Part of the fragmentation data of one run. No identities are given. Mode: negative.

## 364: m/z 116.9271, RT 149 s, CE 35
59.012 5
60.992 2
71.049 5
73.028 18
99.924 22
116.927 100

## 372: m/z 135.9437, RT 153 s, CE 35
109.941 100
135.944 72

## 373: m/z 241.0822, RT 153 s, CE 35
59.819 65
72.536 69
91.185 100
105.754 74
115.660 88
135.017 79
234.735 83

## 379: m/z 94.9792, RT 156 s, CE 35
76.969 100
94.979 86

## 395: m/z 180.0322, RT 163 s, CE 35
62.061 21
71.013 37
74.995 51
115.002 100

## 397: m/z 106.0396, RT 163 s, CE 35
64.018 10
65.013 11
89.896 4
106.040 100

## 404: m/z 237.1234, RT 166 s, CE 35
166.053 3
186.215 2
193.133 16
237.124 100

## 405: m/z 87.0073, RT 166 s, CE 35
60.353 17
61.591 16
76.554 18
78.213 22
78.575 20
79.458 21
82.591 19
87.007 100

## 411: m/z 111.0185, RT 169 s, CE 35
53.923 26
100.024 27
111.018 100

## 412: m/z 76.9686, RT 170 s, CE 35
59.966 1
76.969 100

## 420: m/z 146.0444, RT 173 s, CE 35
74.023 26
79.904 22
84.044 26
102.055 100
106.926 20
146.044 71

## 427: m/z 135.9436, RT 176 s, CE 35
79.956 2
80.964 5
109.941 100
135.944 78

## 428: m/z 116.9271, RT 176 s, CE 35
59.012 3
60.992 5
71.012 3
71.049 3
72.991 1
73.028 17
87.044 10
99.924 27
114.837 1
116.927 100

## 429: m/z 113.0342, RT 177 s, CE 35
50.934 9
68.994 100
69.033 10
113.034 38

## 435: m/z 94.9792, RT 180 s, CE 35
76.969 100
94.979 83

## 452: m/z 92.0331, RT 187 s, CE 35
57.086 1
65.013 2
74.022 3
90.017 2
92.033 100

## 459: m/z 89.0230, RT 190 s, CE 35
71.012 3
72.992 1
87.007 3
89.023 100

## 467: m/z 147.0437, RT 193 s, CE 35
56.031 82
59.012 93
68.995 74
79.966 80
147.044 100

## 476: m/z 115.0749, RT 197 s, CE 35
59.012 5
62.990 5
70.888 5
71.012 27
71.049 17
73.039 6
101.961 5
107.962 5
115.075 100

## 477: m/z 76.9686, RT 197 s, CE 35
59.966 1
76.969 100

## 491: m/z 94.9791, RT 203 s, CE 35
76.969 100
94.979 84

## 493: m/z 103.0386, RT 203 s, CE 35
59.012 92
73.028 100
103.039 43

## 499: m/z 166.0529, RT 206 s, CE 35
79.956 42
80.964 3
106.979 2
166.053 100

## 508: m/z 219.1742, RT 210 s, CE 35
62.978 1
72.055 1
152.933 1
157.076 7
157.087 1
216.139 1
219.174 100

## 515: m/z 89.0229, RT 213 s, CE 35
71.012 3
87.007 2
89.023 100

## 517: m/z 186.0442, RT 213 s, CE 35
71.012 2
114.023 55
186.044 100

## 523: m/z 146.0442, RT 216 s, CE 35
58.028 28
59.933 15
74.024 22
102.054 100
125.914 20
146.044 100

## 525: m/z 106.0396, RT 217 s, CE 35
64.018 9
65.013 12
74.005 3
81.015 3
95.983 3
106.040 100

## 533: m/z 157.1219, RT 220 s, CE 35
63.996 2
73.028 4
94.123 2
100.093 2
113.059 9
113.096 2
139.816 2
157.122 100

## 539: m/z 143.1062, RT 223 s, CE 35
73.029 3
78.998 3
99.044 11
99.080 4
125.059 4
143.106 100

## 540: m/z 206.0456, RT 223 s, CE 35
79.956 6
166.053 100
180.949 3

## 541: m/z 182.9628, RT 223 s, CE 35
55.041 6
78.041 8
96.921 8
112.960 100
112.984 9
151.967 9

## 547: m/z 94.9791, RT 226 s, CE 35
76.969 100
79.956 2
94.979 79

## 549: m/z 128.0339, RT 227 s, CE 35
55.006 1
82.028 2
84.044 2
128.034 100

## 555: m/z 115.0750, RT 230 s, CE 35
59.984 4
70.087 4
71.012 22
71.049 14
78.047 4
115.075 100

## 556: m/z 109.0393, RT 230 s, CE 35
53.993 30
61.987 100
66.988 43
83.012 52

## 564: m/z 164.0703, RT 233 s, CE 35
72.008 30
103.053 2
119.049 4
147.044 100
164.070 52

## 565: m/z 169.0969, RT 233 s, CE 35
68.013 3
71.013 9
95.112 3
125.096 6
169.097 100

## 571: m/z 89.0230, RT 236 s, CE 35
61.926 1
64.036 1
71.012 3
87.007 1
89.023 100

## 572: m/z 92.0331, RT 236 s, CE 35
65.013 2
74.023 3
75.989 2
92.033 100

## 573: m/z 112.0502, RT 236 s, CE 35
70.903 1
102.013 1
112.050 100

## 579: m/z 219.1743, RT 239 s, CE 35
73.028 1
101.071 1
103.077 1
131.045 2
133.980 1
157.088 2
175.828 1
219.175 100

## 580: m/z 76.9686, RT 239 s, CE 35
59.966 1
76.969 100

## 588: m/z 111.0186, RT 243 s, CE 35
56.975 10
68.994 100
81.271 11

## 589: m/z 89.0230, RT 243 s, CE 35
50.331 4
69.931 4
74.989 100
75.961 15

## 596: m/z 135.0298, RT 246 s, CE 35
65.013 2
92.024 56
135.030 100

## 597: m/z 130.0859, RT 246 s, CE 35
130.041 2
130.086 100

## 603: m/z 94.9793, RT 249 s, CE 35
76.969 100
94.979 78

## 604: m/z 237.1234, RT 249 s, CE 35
87.881 2
157.012 13
166.054 3
193.133 17
197.004 4
212.090 2
237.124 100

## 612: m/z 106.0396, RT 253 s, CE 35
60.989 3
64.018 7
65.013 16
97.999 4
106.040 100

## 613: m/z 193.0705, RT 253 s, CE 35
59.012 35
71.013 36
72.992 12
73.028 27
83.012 20
85.028 31
99.007 11
101.023 100
113.023 20
135.030 11

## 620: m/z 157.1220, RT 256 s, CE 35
75.977 2
113.059 14
113.095 3
129.055 2
130.039 2
134.022 61
147.975 3
157.122 100

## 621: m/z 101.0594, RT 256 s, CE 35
59.012 100
80.880 76
99.134 72

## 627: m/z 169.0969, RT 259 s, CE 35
52.004 2
66.023 2
68.013 3
71.012 8
97.853 2
116.971 2
125.096 6
127.050 2
140.071 2
169.097 100

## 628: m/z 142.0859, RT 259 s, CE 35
67.985 2
96.049 2
97.028 4
98.023 4
99.925 8
115.933 2
142.086 100

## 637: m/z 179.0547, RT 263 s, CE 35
75.007 93
85.029 21
90.922 23
165.975 23
179.055 100

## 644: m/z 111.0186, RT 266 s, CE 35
78.958 17
83.012 77
104.975 18
111.018 100

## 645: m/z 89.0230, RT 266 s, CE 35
59.012 4
71.012 4
89.023 100

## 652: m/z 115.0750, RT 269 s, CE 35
71.012 30
71.049 19
115.075 100

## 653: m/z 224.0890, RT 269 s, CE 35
54.586 34
91.186 37
93.044 100
107.055 33
110.060 43
140.726 39

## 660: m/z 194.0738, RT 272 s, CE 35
79.956 82
102.055 53
116.070 100
130.854 45
166.016 58

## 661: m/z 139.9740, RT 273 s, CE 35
73.028 100
78.958 29
113.933 66

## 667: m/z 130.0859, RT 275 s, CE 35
68.021 1
130.086 100

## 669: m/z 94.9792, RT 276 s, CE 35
76.969 100
94.979 73

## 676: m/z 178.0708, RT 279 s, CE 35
60.992 100
79.956 8
116.070 7

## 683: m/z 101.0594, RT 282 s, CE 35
55.951 18
59.012 100
73.028 37
91.877 23

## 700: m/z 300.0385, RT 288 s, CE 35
79.956 2
85.874 2
96.959 58
109.954 3
138.969 73
180.980 22
198.991 100
300.039 35

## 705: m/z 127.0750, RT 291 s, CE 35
57.033 31
58.992 51
67.018 100
68.994 46
71.012 6
83.012 4
85.028 21
85.064 3

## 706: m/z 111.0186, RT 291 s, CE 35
71.073 19
83.012 100
83.049 34
105.952 23
111.018 78

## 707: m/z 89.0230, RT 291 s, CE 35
50.881 2
53.953 2
59.350 2
86.363 2
89.023 100

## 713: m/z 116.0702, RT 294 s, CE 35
59.984 26
71.012 3
86.023 7
88.039 5
116.070 100

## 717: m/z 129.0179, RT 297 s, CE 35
57.033 28
58.992 72
67.018 100
68.994 57
83.013 5
85.028 22
85.065 4
106.965 4
129.017 8

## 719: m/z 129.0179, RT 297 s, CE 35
67.666 26
71.415 28
74.023 28
74.127 26
75.649 27
81.775 24
85.290 27
86.482 26
87.044 100
91.182 24

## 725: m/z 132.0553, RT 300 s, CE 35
51.622 14
67.008 14
67.204 14
69.600 13
71.128 12
73.409 13
81.778 13
87.044 15
111.161 14
115.919 100

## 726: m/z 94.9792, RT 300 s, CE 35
76.969 100
94.979 65

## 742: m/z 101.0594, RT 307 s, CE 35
52.317 74
56.941 62
57.033 100
69.615 96
95.422 81

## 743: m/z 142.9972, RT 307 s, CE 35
56.994 57
71.012 43
71.049 23
83.049 54
101.059 100
118.039 62
127.002 23

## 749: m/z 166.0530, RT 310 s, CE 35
79.956 38
80.964 3
166.053 100

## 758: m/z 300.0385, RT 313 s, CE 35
79.956 3
80.964 3
96.959 58
100.039 3
138.969 78
180.980 19
198.991 100
300.039 43

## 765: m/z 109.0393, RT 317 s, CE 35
52.072 18
65.129 15
65.911 15
73.574 17
83.012 100
87.312 15
89.428 18
90.329 16
94.492 18
95.429 19

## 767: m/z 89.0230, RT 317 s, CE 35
59.012 2
59.052 2
71.012 5
89.023 100

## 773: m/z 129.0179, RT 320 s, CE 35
57.033 9
58.992 48
67.018 31
68.994 37
71.012 4
85.028 100
129.018 15

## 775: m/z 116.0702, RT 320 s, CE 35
57.085 1
116.070 100

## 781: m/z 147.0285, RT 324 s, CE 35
59.012 34
71.012 40
72.992 35
75.007 34
85.028 33
87.007 62
98.992 34
126.843 30
129.018 32
147.028 100

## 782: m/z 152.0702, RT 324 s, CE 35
79.956 63
152.070 100

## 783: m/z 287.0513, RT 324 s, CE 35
109.968 6
111.019 100
188.938 15
206.949 7

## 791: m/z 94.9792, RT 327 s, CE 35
76.969 100
94.979 74

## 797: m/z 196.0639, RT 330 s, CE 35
78.958 40
79.956 15
120.994 8
152.037 11
196.063 100

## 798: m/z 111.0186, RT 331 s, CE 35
59.968 9
63.945 9
68.994 100
85.028 13

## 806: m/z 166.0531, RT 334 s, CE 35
79.956 38
80.964 3
166.053 100

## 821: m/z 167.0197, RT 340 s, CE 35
69.008 3
96.019 8
97.003 2
124.014 66
167.020 100

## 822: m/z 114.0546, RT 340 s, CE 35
66.033 1
86.023 1
114.055 100

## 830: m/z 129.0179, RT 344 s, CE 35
57.033 38
58.992 95
67.018 100
68.994 86
71.012 16
83.013 9
85.028 25
99.007 10
129.018 21

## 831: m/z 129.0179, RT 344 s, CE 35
59.553 19
60.480 16
70.797 21
74.023 70
87.044 71
87.055 100
117.288 22

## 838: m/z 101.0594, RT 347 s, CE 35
59.012 95
73.028 100
81.079 80
87.255 74

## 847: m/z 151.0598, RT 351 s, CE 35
53.023 56
60.016 83
65.906 57
90.026 100

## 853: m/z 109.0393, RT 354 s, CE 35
53.504 15
54.407 12
65.312 12
67.018 15
73.678 13
79.841 16
81.125 13
83.013 100
86.719 15
96.976 15

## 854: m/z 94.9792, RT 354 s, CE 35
76.969 100
94.979 75

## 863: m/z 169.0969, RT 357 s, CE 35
65.056 2
68.013 2
71.012 10
91.982 2
108.973 2
125.096 4
169.097 100

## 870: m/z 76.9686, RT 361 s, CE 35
59.966 1
76.969 100

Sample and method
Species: Mus musculus
MS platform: Thermo Q Exactive Orbitrap
Study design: Atlas of fetal mouse metabolism during mid-to-late gestation in normal and diabetic (Akita) pregnancy using 13C-glucose infusion. Fetal tissues were harvested at several embryonic days and infusion time points. This dataset covers placenta samples from wild type and Akita dams.
This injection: genotype: wild type; method: HILIC, polarity switching, 13C-glucose tracing; material: placenta; chromatography: HILIC; SeQuant ZIC-HILIC (150 x 2.1mm,5um)
Dataset: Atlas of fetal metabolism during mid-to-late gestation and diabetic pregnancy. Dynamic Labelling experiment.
